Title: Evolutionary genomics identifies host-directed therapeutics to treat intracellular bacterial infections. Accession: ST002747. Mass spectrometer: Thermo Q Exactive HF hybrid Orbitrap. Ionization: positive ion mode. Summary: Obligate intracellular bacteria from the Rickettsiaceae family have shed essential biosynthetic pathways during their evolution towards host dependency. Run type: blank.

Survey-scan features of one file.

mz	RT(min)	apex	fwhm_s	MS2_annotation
158.0269	0.86	2.2e7	2
144.9821	0.86	1.7e7	2
214.0893	0.86	2.6e8	1
214.0892	1.02	5.1e8	2
231.1160	1.02	5.6e7	1
120.1019	1.02	1.6e7	2	C5H14NO2+
182.9851	1.02	8.1e6	1
212.0741	1.02	2.2e6	1
184.9854	1.02	1.8e6	2
210.0583	1.02	1.3e6	2
604.3843	1.02	1.2e6	2
141.0004	1.02	8.4e6	2
174.1851	1.02	4.4e6	2
106.0862	1.02	2.4e6	2
61.0398	1.02	2.4e6	16
95.0491	1.02	2.3e6	2
118.0862	1.02	2.0e6	2
223.9882	1.02	1.8e6	4
419.3153	1.02	1.4e6	1
199.1693	1.02	1.4e6	2
130.1590	1.02	1.3e6	2
150.1124	1.02	1.3e6	2
74.0964	1.04	4.7e6	7
100.0757	1.04	3.6e6	3
116.0706	1.04	2.7e6	3
88.0757	1.04	2.4e6	3	C4H10NO+
149.0232	1.04	1.9e6	2
111.1168	1.04	1.9e6	3
115.0754	1.04	1.8e6	4
132.1019	1.04	1.5e6	5
118.0651	1.04	7.8e6	4
162.0760	1.04	1.6e6	3
209.0412	1.04	1.5e6	2
199.1124	1.04	1.4e6	1
258.2427	1.04	1.3e6	2
149.0597	1.04	1.2e6	2
198.1852	1.05	7.1e6	353	C12H24NO+
163.1328	1.05	3.6e6	4
336.3260	1.05	1.5e6	2
256.2271	1.05	1.3e6	2
432.2380	1.06	9.7e6	2
249.1696	1.06	5.1e6	2	C12H25O5+
266.1961	1.06	3.6e6	2	C12H28NO5+
415.2114	1.06	3.2e6	2
273.2535	1.06	1.6e6	2
211.1692	1.06	1.6e6	2
460.2695	1.06	1.4e6	2
231.1589	1.06	1.2e6	2
230.2113	1.06	1.2e6	2
228.1957	1.06	4.8e7	2	C13H26NO2+
190.1260	1.06	1.8e6	2	C9H20NOS+
193.1587	1.06	1.2e6	3
279.0932	1.07	7.2e6	2
151.0914	1.07	2.4e6	2
102.0914	1.08	1.8e6	2
202.1801	1.08	6.0e6	2	C11H24NO2+
214.1800	1.08	3.2e6	3
280.1753	1.08	1.7e6	2	C12H26NO6+
183.1015	1.08	1.6e6	2
123.0804	1.08	1.2e6	7
227.2004	1.09	1.9e6	3	C14H27O2+
384.2955	1.09	1.5e6	3
387.1928	1.09	1.2e6	2
200.1644	1.10	4.9e6	3	C11H22NO2+
112.1121	1.10	3.5e6	5	C7H14N+
118.0651	1.11	3.7e6	3
309.2269	1.11	1.0e7	3	C15H33O6+
326.2536	1.11	8.3e6	3
341.2797	1.13	1.2e8	2
251.1851	1.13	6.8e7	3	C12H27O5+
268.2117	1.13	3.2e6	3	C12H30NO5+
100.0757	1.13	3.2e6	8
681.5523	1.13	2.2e6	2	C38H73N4O6+
216.1957	1.13	1.8e6	2
258.1699	1.13	1.5e6	2	C13H24NO4+
85.3184	1.13	1.4e6	2
363.2617	1.13	1.2e6	2
135.1015	1.13	2.7e6	1
278.1598	1.14	1.8e6	3	C12H24NO6+
324.2016	1.14	1.8e6	3	C14H30NO7+
288.2531	1.14	1.5e6	3	Lauryl diethanolamide, C16H33NO3 [M+H]+
172.1332	1.15	3.8e6	3	C9H18NO2+
199.1692	1.15	2.1e6	3	C12H23O2+
254.1597	1.15	1.6e6	2	C10H24NO6+
218.1386	1.15	1.2e6	3
186.1488	1.16	2.2e6	3	C10H20NO2+
336.2016	1.16	1.5e6	4
179.1278	1.16	1.4e6	2
290.1597	1.16	1.6e6	3	C13H24NO6+
483.3766	1.17	1.7e6	2
112.1121	1.18	3.9e6	2	C7H14N+
284.1703	1.18	1.4e6	2
505.3897	1.18	3.1e6	2
261.0726	1.18	2.7e6	2
416.2675	1.18	2.3e6	2
469.3610	1.18	1.6e6	2
477.3010	1.18	1.3e6	2
237.1696	1.20	2.8e6	3	C11H25O5+
527.4029	1.20	2.8e6	2
74.0964	1.20	2.6e6	15
491.3741	1.20	1.8e6	2
83.0604	1.20	1.5e6	12
193.1435	1.20	7.1e6	2	C9H21O4+
112.1121	1.20	3.6e6	2	C7H14N+
499.3140	1.20	2.8e6	2
210.1700	1.20	2.4e6	2	C9H24NO4+
513.3873	1.20	2.3e6	2
118.0651	1.21	3.7e6	6
216.1958	1.21	3.2e6	2
549.4160	1.21	2.6e6	2
521.3272	1.21	2.5e6	2
181.0260	1.22	3.4e6	2	C5H10O5P+
198.0526	1.22	2.4e6	2	C5H13NO5P+
571.4291	1.23	2.3e6	2
535.4003	1.23	1.9e6	2
460.2939	1.23	1.9e6	2
217.1798	1.23	1.3e6	3	C12H25O3+
209.1383	1.23	4.6e6	2	C9H21O5+
226.1648	1.23	3.0e6	2
543.3403	1.23	2.0e6	3
88.0757	1.24	6.4e6	3
102.1277	1.25	2.8e6	15
593.4421	1.25	2.6e6	2
557.4133	1.25	2.4e6	2
447.2826	1.25	2.2e6	3
504.3199	1.25	2.0e6	2
565.3532	1.25	1.8e6	3
268.1753	1.25	1.5e6	3
100.0757	1.27	2.1e7	2
215.9783	1.27	8.3e6	2
233.0048	1.27	3.0e6	2	C7H5NO3S2 [M+NH4]+
469.2957	1.27	2.7e6	2
615.4549	1.27	2.4e6	2
579.4263	1.27	2.4e6	2
270.1909	1.27	1.9e6	2	C11H24O6 [M+NH4]+
548.3461	1.27	1.2e6	2
587.3662	1.28	1.5e6	3
118.0651	1.28	4.0e6	2
80.0496	1.28	1.9e6	3
83.0604	1.28	1.4e6	4
244.1906	1.30	2.7e7	2	C13H26NO3+
226.1800	1.30	1.6e7	2
223.1539	1.30	3.0e6	3
491.3088	1.30	2.2e6	3
637.4681	1.30	2.1e6	2
601.4395	1.30	2.0e6	2
80.0495	1.30	1.8e6	5
116.0706	1.30	1.7e6	5
609.3793	1.31	1.3e6	3
513.3219	1.32	1.9e6	3
623.4523	1.32	1.6e6	3
659.4811	1.32	1.6e6	2
165.0480	1.33	1.6e6	3	C8H9N2S+
645.4655	1.33	1.4e6	2
114.0913	1.34	4.5e7	2	C6H12NO+
61.0398	1.34	2.0e6	5
535.3349	1.34	1.7e6	2
230.1750	1.35	4.7e6	2	C12H24NO3+
112.1121	1.35	4.1e6	9	C7H14N+
212.1644	1.35	3.0e6	2
557.3482	1.35	1.8e6	2
579.3613	1.35	1.4e6	2
189.1484	1.36	6.0e6	2	C10H21O3+
171.1379	1.36	5.2e6	2	C10H19O2+
216.1593	1.36	2.3e6	2
198.1488	1.36	2.2e6	2
170.1175	1.36	1.0e7	2	C9H16NO2+
188.1281	1.36	5.8e6	2
209.1383	1.36	5.3e6	2
180.1179	1.36	2.8e6	2
142.1226	1.36	1.8e6	2
238.1647	1.36	1.4e6	2
184.1331	1.36	1.2e6	2	C10H18NO2+
133.0760	1.37	4.0e7	2
108.1259	1.37	7.1e6	2
97.0397	1.37	5.3e6	2
368.4250	1.37	5.0e6	2
284.3310	1.37	2.3e6	1
332.3310	1.37	1.9e6	2
304.2997	1.37	1.8e6	2
340.3936	1.37	1.7e6	2
312.3623	1.37	1.5e6	2
106.1134	1.37	1.4e6	1
156.1019	1.37	1.3e6	2
195.1226	1.38	2.2e8	1
212.1491	1.38	3.5e7	1
239.1488	1.38	2.8e7	1
256.1753	1.38	2.3e7	1	C10H22O6 [M+NH4]+
300.2015	1.38	2.2e7	1	C12H26O7 [M+NH4]+
344.2278	1.38	1.5e7	1
388.2539	1.38	1.1e7	1
758.5689	1.38	9.0e6	2	PC 34:2, C42H80NO8P [M+H]+
432.2801	1.38	7.7e6	1
342.3365	1.38	5.3e6	2
786.6002	1.38	5.1e6	2
283.1749	1.38	4.9e6	1
476.3065	1.38	4.8e6	1
258.2790	1.38	4.1e6	1
370.3678	1.38	4.0e6	2
118.0651	1.38	4.0e6	5
